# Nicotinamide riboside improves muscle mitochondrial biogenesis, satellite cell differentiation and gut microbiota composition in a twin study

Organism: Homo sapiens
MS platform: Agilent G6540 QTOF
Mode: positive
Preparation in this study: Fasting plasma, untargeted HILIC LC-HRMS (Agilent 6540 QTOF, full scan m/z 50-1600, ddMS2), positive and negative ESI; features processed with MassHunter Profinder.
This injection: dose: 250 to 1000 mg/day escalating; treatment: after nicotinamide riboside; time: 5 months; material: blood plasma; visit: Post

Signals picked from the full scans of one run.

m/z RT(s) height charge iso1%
572.461 184 3.8e2 - -
364.342 185 1.6e3 1 31
285.298 185 8.4e2 - -
86.096 185 7.7e2 - -
139.050 185 5.8e2 - -
378.323 185 5.2e2 - -
288.230 185 4.4e2 - -
319.285 185 4.0e2 - -
311.314 185 1.1e3 - -
229.198 185 6.4e2 - -
309.298 185 6.0e2 - -
262.254 185 5.9e2 - -
147.984 185 4.1e2 - -
528.432 185 3.9e2 - -
150.112 186 1.2e3 - -
312.326 186 1.1e3 - -
584.473 186 1.1e3 - -
136.050 186 6.4e2 - -
193.142 186 5.7e2 - -
275.135 186 4.3e2 - -
239.148 186 7.9e2 - -
59.060 186 5.1e2 - -
213.196 186 5.0e2 - -
358.094 186 4.7e2 - -
213.142 186 4.3e2 - -
272.234 187 6.2e2 - -
127.936 187 5.4e2 - -
381.341 187 5.3e2 - -
86.908 188 2.1e3 - -
125.938 188 1.1e3 - -
322.286 188 7.6e2 - -
157.133 188 5.6e2 - -
541.449 188 5.3e2 - -
428.384 188 5.1e2 - -
440.382 188 4.9e2 - -
645.498 188 4.1e2 - -
181.133 188 5.1e2 - -
672.523 188 4.1e2 - -
363.311 189 7.2e2 - -
266.223 189 6.8e2 - -
